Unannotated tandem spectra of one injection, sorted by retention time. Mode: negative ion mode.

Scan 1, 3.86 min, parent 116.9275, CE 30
|Ion m/z|int|
|---|---|
|71.0491|1|
|73.0284|2|
|99.9248|10|
|116.9277|100|

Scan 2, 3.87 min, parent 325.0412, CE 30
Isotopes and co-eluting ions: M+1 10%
|Ion m/z|int|
|---|---|
|151.0253|100|

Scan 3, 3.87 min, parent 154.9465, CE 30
|Ion m/z|int|
|---|---|
|59.0127|100|
|154.9465|22|

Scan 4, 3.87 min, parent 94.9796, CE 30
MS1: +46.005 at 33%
|Ion m/z|int|
|---|---|
|76.9690|100|
|79.9563|8|
|94.9797|73|

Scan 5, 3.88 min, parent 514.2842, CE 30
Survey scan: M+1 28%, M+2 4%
|Ion m/z|int|
|---|---|
|514.2842|100|

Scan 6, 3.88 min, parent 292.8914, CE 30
|Ion m/z|int|
|---|---|
|232.9243|20|
|274.8808|100|
|292.8913|24|

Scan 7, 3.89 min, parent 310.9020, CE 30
|Ion m/z|int|
|---|---|
|274.8809|100|
|292.8915|55|

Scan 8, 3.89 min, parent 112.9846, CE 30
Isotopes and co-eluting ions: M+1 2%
|Ion m/z|int|
|---|---|
|68.9947|100|
|112.9844|6|

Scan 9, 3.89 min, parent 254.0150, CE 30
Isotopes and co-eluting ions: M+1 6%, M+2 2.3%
|Ion m/z|int|
|---|---|
|61.9873|100|

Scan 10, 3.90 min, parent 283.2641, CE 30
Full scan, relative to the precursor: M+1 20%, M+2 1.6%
|Ion m/z|int|
|---|---|
|282.9552|1|
|283.1102|2|
|283.2641|100|

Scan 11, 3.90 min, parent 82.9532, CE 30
|Ion m/z|int|
|---|---|
|66.9581|4|
|82.9531|100|

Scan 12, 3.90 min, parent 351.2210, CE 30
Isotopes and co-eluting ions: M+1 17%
|Ion m/z|int|
|---|---|
|137.0347|37|
|176.9286|7|
|255.2328|76|
|269.2117|5|
|269.2487|5|
|273.1947|100|
|274.8806|7|
|292.8914|4|
|307.1823|3|
|332.8447|6|
|351.2167|25|

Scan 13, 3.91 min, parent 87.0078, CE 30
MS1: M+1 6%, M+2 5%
|Ion m/z|int|
|---|---|
|53.9223|2|
|59.0128|3|
|72.9921|4|
|87.0078|100|

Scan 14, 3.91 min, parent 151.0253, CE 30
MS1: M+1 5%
|Ion m/z|int|
|---|---|
|108.0193|13|
|151.0253|100|

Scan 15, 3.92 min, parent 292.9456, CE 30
|Ion m/z|int|
|---|---|
|232.9243|20|
|274.8808|100|

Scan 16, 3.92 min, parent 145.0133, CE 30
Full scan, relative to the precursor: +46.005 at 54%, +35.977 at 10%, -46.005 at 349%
|Ion m/z|int|
|---|---|
|71.0126|95|
|105.0835|55|
|115.0027|100|
|145.0137|97|

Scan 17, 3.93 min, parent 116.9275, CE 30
|Ion m/z|int|
|---|---|
|71.0491|1|
|73.0283|2|
|99.9247|11|
|116.9275|100|

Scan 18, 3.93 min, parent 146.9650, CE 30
|Ion m/z|int|
|---|---|
|61.9872|100|

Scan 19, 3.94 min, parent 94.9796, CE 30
|Ion m/z|int|
|---|---|
|76.9689|100|
|79.9563|12|
|94.9797|85|

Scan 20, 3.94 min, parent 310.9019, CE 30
|Ion m/z|int|
|---|---|
|274.8808|100|
|292.8914|56|

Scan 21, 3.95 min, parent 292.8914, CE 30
|Ion m/z|int|
|---|---|
|232.9244|20|
|274.8809|100|
|292.8914|23|

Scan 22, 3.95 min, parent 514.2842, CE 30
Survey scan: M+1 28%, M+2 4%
|Ion m/z|int|
|---|---|
|227.0068|1|
|435.8070|1|
|514.2842|100|

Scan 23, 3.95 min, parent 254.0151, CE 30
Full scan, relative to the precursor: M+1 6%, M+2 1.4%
|Ion m/z|int|
|---|---|
|61.9873|100|

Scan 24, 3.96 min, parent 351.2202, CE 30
|Ion m/z|int|
|---|---|
|137.0349|13|
|176.9286|8|
|194.9393|4|
|255.2331|73|
|269.2120|4|
|269.2485|5|
|273.1950|100|
|274.8813|4|
|292.8911|5|
|307.1832|6|
|332.8452|7|
|351.2173|27|

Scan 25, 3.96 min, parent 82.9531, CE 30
|Ion m/z|int|
|---|---|
|66.9582|4|
|82.9531|100|

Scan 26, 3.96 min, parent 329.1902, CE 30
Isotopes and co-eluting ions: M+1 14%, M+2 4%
|Ion m/z|int|
|---|---|
|61.9873|5|
|63.9614|9|
|111.0078|8|
|137.0347|100|
|144.9953|7|
|154.9467|18|
|160.9901|5|
|172.9573|18|
|188.9851|12|
|204.9630|5|
|222.9733|9|
|224.9528|18|
|232.9755|6|
|251.2132|23|
|254.9060|6|
|329.1904|82|

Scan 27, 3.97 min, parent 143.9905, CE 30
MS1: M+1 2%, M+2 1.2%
|Ion m/z|int|
|---|---|
|61.9872|100|
|67.9327|7|
|113.9121|5|

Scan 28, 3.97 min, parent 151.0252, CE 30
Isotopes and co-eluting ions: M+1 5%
|Ion m/z|int|
|---|---|
|108.0193|13|
|151.0253|100|

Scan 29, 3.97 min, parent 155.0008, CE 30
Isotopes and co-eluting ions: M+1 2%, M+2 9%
|Ion m/z|int|
|---|---|
|59.0128|100|

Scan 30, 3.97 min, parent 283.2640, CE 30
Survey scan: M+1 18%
|Ion m/z|int|
|---|---|
|283.1108|2|
|283.2642|100|

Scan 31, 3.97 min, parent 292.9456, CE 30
|Ion m/z|int|
|---|---|
|232.9244|19|
|274.8809|100|

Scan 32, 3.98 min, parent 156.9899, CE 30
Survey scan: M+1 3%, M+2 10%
|Ion m/z|int|
|---|---|
|59.0127|100|
|61.0169|3|

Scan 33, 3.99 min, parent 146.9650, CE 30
|Ion m/z|int|
|---|---|
|57.9744|4|
|61.9873|100|

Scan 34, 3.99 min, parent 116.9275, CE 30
|Ion m/z|int|
|---|---|
|59.0127|1|
|71.0491|1|
|73.0284|1|
|99.9248|11|
|116.9277|100|

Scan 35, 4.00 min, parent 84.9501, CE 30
|Ion m/z|int|
|---|---|
|68.9552|3|
|84.9501|100|

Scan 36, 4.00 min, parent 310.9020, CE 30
|Ion m/z|int|
|---|---|
|274.8808|100|
|292.8914|56|

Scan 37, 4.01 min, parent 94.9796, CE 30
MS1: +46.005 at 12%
|Ion m/z|int|
|---|---|
|76.9689|97|
|79.9563|17|
|94.9797|100|

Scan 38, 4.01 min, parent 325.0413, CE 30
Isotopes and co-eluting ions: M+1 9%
|Ion m/z|int|
|---|---|
|151.0253|100|

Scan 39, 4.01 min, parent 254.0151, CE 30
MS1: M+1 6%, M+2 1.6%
|Ion m/z|int|
|---|---|
|61.9872|100|

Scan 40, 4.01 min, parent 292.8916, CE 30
|Ion m/z|int|
|---|---|
|232.9242|21|
|274.8807|100|
|292.8913|24|

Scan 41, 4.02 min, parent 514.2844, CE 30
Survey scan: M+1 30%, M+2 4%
|Ion m/z|int|
|---|---|
|435.8064|1|
|514.2841|100|

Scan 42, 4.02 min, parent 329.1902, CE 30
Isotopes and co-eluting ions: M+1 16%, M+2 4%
|Ion m/z|int|
|---|---|
|58.8882|7|
|82.1001|6|
|111.0078|13|
|137.0347|47|
|154.9467|28|
|172.9574|21|
|188.9851|23|
|222.9736|18|
|224.9529|29|
|232.9756|12|
|251.2128|19|
|280.3524|7|
|329.1903|100|

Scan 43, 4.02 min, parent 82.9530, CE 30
|Ion m/z|int|
|---|---|
|66.9581|4|
|82.9531|100|

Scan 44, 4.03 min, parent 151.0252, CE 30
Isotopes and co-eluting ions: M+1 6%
|Ion m/z|int|
|---|---|
|108.0193|14|
|151.0253|100|

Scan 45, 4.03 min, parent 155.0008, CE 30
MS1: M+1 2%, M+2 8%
|Ion m/z|int|
|---|---|
|59.0127|100|

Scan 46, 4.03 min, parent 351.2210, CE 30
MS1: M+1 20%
|Ion m/z|int|
|---|---|
|176.9285|5|
|194.9391|6|
|255.2326|71|
|269.2122|4|
|269.2482|5|
|273.1947|100|
|274.8806|3|
|292.8918|6|
|307.1830|4|
|332.8445|8|
|351.2167|23|

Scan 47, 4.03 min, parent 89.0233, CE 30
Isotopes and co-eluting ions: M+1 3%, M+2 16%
|Ion m/z|int|
|---|---|
|60.9920|1|
|62.0025|1|
|71.0128|2|
|87.0076|1|
|89.0233|100|

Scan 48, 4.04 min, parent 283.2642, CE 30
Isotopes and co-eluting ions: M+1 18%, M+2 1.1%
|Ion m/z|int|
|---|---|
|283.1105|2|
|283.2641|100|

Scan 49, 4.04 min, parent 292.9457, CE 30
|Ion m/z|int|
|---|---|
|232.9244|20|
|274.8808|100|

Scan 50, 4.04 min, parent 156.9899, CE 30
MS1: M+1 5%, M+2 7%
|Ion m/z|int|
|---|---|
|59.0127|100|
|61.0170|3|

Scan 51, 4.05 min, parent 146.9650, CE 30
|Ion m/z|int|
|---|---|
|61.9872|100|
|146.9651|3|

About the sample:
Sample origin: Mus musculus
Acquired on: Thermo Q Exactive HF-X Orbitrap
Preparation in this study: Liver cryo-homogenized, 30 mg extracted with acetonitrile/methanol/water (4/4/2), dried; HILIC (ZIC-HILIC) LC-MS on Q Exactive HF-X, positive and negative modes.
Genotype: wild type
Extract: acetonitrile/methanol/water 4/4/2
Material: Liver
Treatment: fed (control)
Method: HILIC negative mode
Study: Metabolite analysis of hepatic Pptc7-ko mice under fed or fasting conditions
